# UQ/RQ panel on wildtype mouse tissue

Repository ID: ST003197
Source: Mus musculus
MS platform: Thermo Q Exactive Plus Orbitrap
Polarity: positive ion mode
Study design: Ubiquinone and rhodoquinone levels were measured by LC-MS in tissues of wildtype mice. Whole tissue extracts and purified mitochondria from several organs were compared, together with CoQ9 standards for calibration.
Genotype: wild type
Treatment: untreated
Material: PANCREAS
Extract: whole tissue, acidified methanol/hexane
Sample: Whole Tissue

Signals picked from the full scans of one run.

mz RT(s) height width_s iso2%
794.034 613 1.6e4 2 -
778.565 613 3.4e4 4 -
967.400 613 1.7e4 5 -
766.829 613 1.7e4 2 -
795.569 614 2.8e4 22 -
863.555 614 2.3e4 15 -
708.514 614 1.8e4 1 -
822.606 614 1.6e4 2 -
731.613 614 3.1e4 5 -
783.274 614 2.8e4 26 -
740.249 614 2.8e4 25 -
844.611 614 1.9e4 7 -
843.667 614 1.9e4 7 -
943.473 614 1.8e4 2 -
928.584 614 1.6e4 3 -
772.598 614 2.8e4 3 -
797.589 614 2.9e4 13 -
782.810 614 2.7e4 1 -
708.521 614 1.9e4 3 -
879.567 615 1.8e4 2 -
899.495 615 1.6e4 2 -
850.499 615 2.4e4 10 -
844.463 615 2.1e4 4 -
829.541 615 2.0e4 1 -
755.563 615 2.2e4 13 -
783.335 615 2.0e4 19 -
898.498 615 1.7e4 9 -
862.546 615 3.1e4 3 -
866.505 615 2.7e4 1 -
852.550 615 1.9e4 2 -
731.601 615 1.9e4 2 -
872.449 616 2.5e4 2 -
880.607 616 1.8e4 4 -
854.572 616 1.6e4 7 -
899.503 616 1.7e4 2 -
908.516 616 1.7e4 4 -
800.661 616 1.7e4 28 -
890.651 616 5.3e4 11 -
862.556 616 3.2e4 4 -
989.468 616 2.2e4 5 -
835.534 616 2.1e4 4 -
691.510 616 5.2e4 38 -
721.573 616 1.9e4 7 -
773.530 616 1.7e4 2 -
820.542 617 2.9e4 2 -
881.508 617 2.7e4 2 -
892.481 617 1.6e4 2 -
891.654 617 3.3e4 6 -
924.501 617 1.7e4 2 -
884.515 617 3.4e4 2 -
781.013 617 1.7e4 3 -
797.582 617 2.7e4 2 -
829.553 617 2.6e4 3 -
842.686 617 3.7e4 1 -
779.565 617 2.2e4 9 -
787.622 617 2.0e4 11 -
873.474 617 1.8e4 3 -
881.500 617 3.1e4 7 -
907.532 617 2.5e4 4 -
699.513 618 2.3e4 25 -
910.564 618 3.6e4 4 -
875.484 618 2.5e4 11 -
991.465 618 2.0e4 8 -
766.305 618 1.7e4 3 -
708.513 618 2.4e4 5 -
782.186 618 1.9e4 7 -
665.467 618 1.6e4 11 -
928.584 618 1.9e4 6 -
965.395 619 1.8e4 9 -
911.555 619 2.3e4 8 -
942.485 619 2.0e4 4 -
856.479 619 1.9e4 5 -
819.581 619 3.1e4 1 -
846.462 619 1.6e4 2 -
802.463 619 2.6e4 6 -
992.464 619 1.7e4 7 -
990.464 619 3.2e4 15 -
891.656 619 2.6e4 3 -
824.469 620 2.8e4 16 -
925.510 620 2.6e4 19 -
772.597 620 2.5e4 2 -
822.604 620 1.6e4 2 -
797.583 620 2.8e4 2 -
843.669 620 1.9e4 2 -
844.612 620 1.9e4 3 -
989.468 620 1.9e4 9 -
794.032 620 1.8e4 2 -
815.670 621 3.7e4 4 -
820.543 621 3.1e4 2 -
862.558 621 3.0e4 3 -
848.460 621 2.5e4 3 -
802.035 621 1.7e4 14 -
829.560 621 2.5e4 2 -
835.520 621 2.2e4 2 -
772.528 621 4.2e4 6 -
821.538 621 2.5e4 11 -
708.515 621 2.2e4 5 -
942.474 622 1.7e4 1 -
843.669 622 2.0e4 11 -
801.527 622 1.9e4 12 -
794.036 622 1.8e4 1 -
846.621 622 1.7e4 2 -
926.516 622 1.6e4 3 -
731.611 622 2.7e4 7 -
850.487 622 3.6e4 6 -
873.477 622 1.6e4 3 -
891.638 622 2.9e4 11 -
866.511 623 3.6e4 3 -
815.666 623 2.9e4 1 -
748.246 623 2.4e4 3 -
763.506 623 4.2e4 3 -
797.585 623 2.7e4 4 -
766.828 623 2.3e4 18 -
852.537 623 1.8e4 1 -
731.612 623 2.5e4 5 -
783.871 623 2.4e4 28 -
820.559 623 2.2e4 1 -
866.480 624 3.3e4 1 -
835.522 624 1.6e4 1 -
991.467 624 1.6e4 5 -
755.558 624 1.8e4 6 -
825.474 624 1.6e4 6 -
782.809 624 3.2e4 6 -
822.453 624 1.8e4 4 -
890.470 625 1.9e4 2 -
877.575 625 3.3e4 10 -
862.555 625 3.1e4 7 -
852.537 625 1.8e4 2 -
942.482 625 1.7e4 5 -
829.557 625 2.8e4 4 -
820.557 625 2.4e4 1 -
650.521 625 2.2e4 14 -
794.030 625 1.6e4 3 -
892.480 625 1.6e4 8 -
779.556 625 2.0e4 3 -
924.500 625 1.6e4 6 -
880.603 626 1.8e4 4 -
802.035 626 1.8e4 7 -
778.578 626 4.4e4 11 -
824.461 626 2.5e4 2 -
872.475 626 2.4e4 17 -
820.549 626 2.4e4 1 -
939.472 626 1.7e4 12 -
850.481 626 3.0e4 2 -
795.574 627 2.3e4 1 -
802.458 627 2.9e4 16 -
908.516 627 2.2e4 14 -
890.469 627 2.6e4 8 -
821.529 627 1.9e4 1 -
783.333 627 1.8e4 2 -
731.599 627 1.9e4 1 -
899.500 627 1.6e4 3 -
779.572 627 2.6e4 2 -
772.527 627 3.5e4 5 -
881.493 627 3.2e4 5 -
820.562 627 2.0e4 1 -
822.458 627 1.7e4 2 -
890.652 628 3.6e4 5 -
608.510 628 3.5e4 34 -
740.797 628 2.0e4 3 -
873.476 628 1.7e4 5 -
785.017 628 1.6e4 1 -
829.539 628 1.9e4 3 -
967.391 628 1.6e4 3 -
866.475 628 3.4e4 2 -
787.619 628 2.1e4 8 -
708.512 628 2.3e4 2 -
794.027 628 1.6e4 5 -
848.461 628 2.7e4 2 -
798.533 628 2.3e4 5 -
910.557 629 4.1e4 31 -
867.509 629 3.1e4 9 -
850.493 629 3.0e4 2 -
942.484 629 2.1e4 9 -
924.499 629 1.7e4 9 -
857.505 629 1.7e4 4 -
873.476 629 1.7e4 2 -
611.187 629 1.6e4 17 -
766.250 629 2.7e4 34 -
890.627 629 2.7e4 2 -
821.530 629 2.1e4 1 -
844.452 629 2.0e4 3 -
731.615 630 2.2e4 2 -
899.506 630 1.6e4 2 -
884.525 630 3.1e4 7 -
820.567 630 2.1e4 2 -
852.551 630 1.8e4 3 -
829.557 630 2.7e4 2 -
866.482 631 3.6e4 1 -
850.484 631 2.4e4 1 -
705.585 631 5.0e4 54 -
820.545 631 3.4e4 2 -
881.507 631 2.4e4 2 -
890.459 631 2.0e4 1 -
783.871 632 2.2e4 19 -
881.497 632 2.4e4 1 -
851.507 632 1.6e4 1 -
874.472 632 3.4e4 1 -
772.598 632 3.1e4 5 -
850.492 632 2.9e4 1 -
797.547 632 3.4e4 1 -
731.612 632 2.4e4 2 -
798.534 632 2.1e4 1 -
891.634 632 1.7e4 3 -
766.306 632 2.1e4 16 -
822.606 632 1.9e4 2 -
926.514 632 1.7e4 12 -
890.649 633 2.9e4 2 -
875.485 633 2.6e4 7 -
737.532 633 2.9e4 23 -
787.620 633 2.7e4 4 -
782.186 633 1.7e4 3 -
802.035 633 1.6e4 5 -
892.657 633 1.6e4 6 -
925.509 633 2.4e4 6 -
730.565 633 3.2e4 39 -
850.479 633 2.7e4 2 -
879.575 634 2.1e4 26 -
903.591 634 4.9e4 75 -
802.642 634 1.8e4 2 -
907.532 634 2.6e4 14 -
783.336 634 1.9e4 9 -
875.489 634 1.8e4 3 -
822.447 634 1.6e4 1 -
787.481 634 3.0e4 4 -
829.543 634 2.4e4 2 -
872.491 634 2.3e4 2 -
748.248 634 2.0e4 1 -
815.673 634 3.2e4 3 -
877.575 634 3.0e4 4 -
866.484 634 3.0e4 1 -
758.216 634 1.6e4 6 -
862.546 635 3.1e4 9 -
850.494 635 2.5e4 5 -
829.554 635 2.4e4 2 -
708.517 635 2.3e4 15 -
856.484 635 2.3e4 2 -
649.516 635 4.2e4 12 -
857.511 635 2.0e4 13 -
787.479 635 2.7e4 5 -
881.489 635 2.5e4 1 -
844.608 635 1.6e4 4 -
890.626 636 2.9e4 4 -
772.595 636 3.5e4 2 -
731.596 636 2.0e4 2 -
911.547 636 2.0e4 2 -
890.460 636 1.6e4 2 -
923.507 636 1.7e4 1 -
890.651 636 3.1e4 2 -
907.534 636 2.8e4 7 -
891.640 636 1.7e4 4 -
899.503 637 1.6e4 16 -
839.539 637 4.3e4 11 -
801.526 637 1.6e4 1 -
692.522 637 3.2e4 22 -
737.532 637 2.4e4 18 -
772.526 637 3.9e4 6 -
940.509 637 2.4e4 35 -
881.507 637 2.4e4 2 -
766.829 638 2.1e4 13 -
875.494 638 1.9e4 1 -
867.515 638 2.6e4 4 -
766.306 638 1.7e4 3 -
862.540 638 3.1e4 10 -
911.553 638 2.2e4 5 -
890.622 638 2.6e4 9 -
881.495 638 2.2e4 1 -
633.521 639 1.7e4 7 -
822.603 639 1.6e4 5 -
772.584 639 3.3e4 2 -
815.669 639 3.1e4 5 -
884.527 639 2.8e4 3 -
698.513 639 2.6e4 14 -
923.501 639 2.0e4 12 -
872.493 639 1.9e4 1 -
797.550 639 3.4e4 4 -
819.584 639 2.7e4 2 -
772.529 640 3.9e4 1 -
829.543 640 2.8e4 5 -
867.511 640 2.4e4 5 -
872.546 640 2.2e4 1 -
814.530 640 3.7e4 23 -
852.551 640 1.8e4 2 -
822.591 640 1.7e4 2 -
782.809 641 2.8e4 4 -
821.538 641 2.3e4 9 -
835.597 641 1.9e4 2 -
773.525 641 1.7e4 1 -
829.539 641 2.3e4 3 -
802.458 641 2.2e4 6 -
797.526 641 3.5e4 1 -
848.466 641 2.2e4 11 -
874.461 641 2.7e4 1 -
795.567 642 2.6e4 19 -
863.551 642 2.2e4 8 -
866.468 642 3.8e4 1 -
877.577 642 2.9e4 8 -
848.443 642 2.5e4 2 -
908.517 642 2.3e4 12 -
850.491 642 2.3e4 2 -
772.527 642 4.1e4 1 -
824.461 642 3.0e4 11 -
872.484 642 2.5e4 2 -
787.613 642 2.5e4 4 -
883.506 642 4.4e4 46 -
925.511 642 2.7e4 18 -
787.628 642 2.5e4 3 -
879.566 642 1.6e4 2 -
815.672 643 3.1e4 2 -
758.214 643 1.7e4 6 -
783.273 643 2.2e4 2 -
795.570 643 3.5e4 3 -
907.539 643 2.1e4 2 -
796.566 643 5.2e4 1 -
866.472 643 3.1e4 1 -
797.552 644 3.6e4 2 -
795.558 644 1.9e4 1 -
873.552 644 1.6e4 2 -
874.462 644 3.3e4 4 -
802.454 644 1.8e4 2 -
875.489 644 1.8e4 4 -
779.562 644 4.1e4 19 -
881.493 644 2.4e4 1 -
890.470 644 2.3e4 4 -
849.472 644 1.9e4 13 -
772.508 644 4.7e4 6 -
763.506 644 2.8e4 1 -
835.596 644 2.7e4 3 -
787.614 644 2.0e4 3 -
942.482 645 2.0e4 9 -
866.481 645 3.4e4 1 -
821.537 645 1.8e4 8 -
781.010 645 1.7e4 6 -
633.520 645 1.7e4 11 -
802.458 646 1.6e4 1 -
815.675 646 2.8e4 2 -
881.509 646 2.2e4 6 -
829.541 646 2.0e4 4 -
820.566 646 2.8e4 4 -
731.600 646 2.4e4 11 -
939.475 646 1.7e4 16 -
874.491 646 2.6e4 2 -
988.463 646 2.1e4 8 -
923.494 646 1.8e4 1 -
911.548 647 2.2e4 9 -
850.493 647 2.7e4 3 -
908.513 647 2.0e4 2 -
877.559 648 1.9e4 2 -
782.809 648 2.5e4 3 -
835.602 648 1.8e4 1 -
866.488 648 3.3e4 2 -
842.684 648 3.2e4 2 -
877.576 648 2.7e4 2 -
773.526 648 2.2e4 3 -
925.505 648 2.0e4 2 -
850.493 648 1.9e4 1 -
779.562 648 3.5e4 5 -
820.567 648 2.4e4 1 -
773.512 649 2.7e4 1 -
879.575 649 1.9e4 7 -
801.532 649 1.6e4 9 -
907.536 649 2.7e4 9 -
875.489 649 1.9e4 5 -
766.249 649 1.7e4 4 -
942.475 649 1.6e4 1 -
850.481 649 2.4e4 2 -
940.515 649 2.2e4 1 -
822.599 649 1.7e4 3 -
797.541 650 3.4e4 2 -
877.559 650 2.0e4 1 -
833.603 650 3.9e4 8 -
795.564 650 2.3e4 7 -
842.661 650 2.8e4 12 -
839.538 650 4.0e4 12 -
796.571 650 5.2e4 10 -
872.472 650 2.0e4 1 -
724.797 650 3.4e4 2 -
849.471 650 1.7e4 2 -
815.680 651 2.6e4 1 -
879.579 651 1.9e4 1 -
773.020 651 1.6e4 7 -
835.601 651 2.4e4 9 -
866.478 651 3.1e4 2 -
829.541 651 2.0e4 3 -
857.507 651 1.8e4 3 -
856.480 651 2.1e4 5 -
648.493 651 1.6e4 6 -
724.260 651 3.3e4 37 -
787.497 651 2.0e4 4 -
890.614 652 1.8e4 2 -
875.489 652 1.8e4 2 -
923.500 652 1.6e4 4 -
782.869 652 3.3e4 1 -
872.486 652 1.8e4 1 -
940.511 652 2.1e4 2 -
877.559 652 2.1e4 1 -
820.564 653 2.3e4 3 -
867.505 653 1.9e4 2 -
872.482 653 2.2e4 2 -
941.497 653 2.9e4 1 -
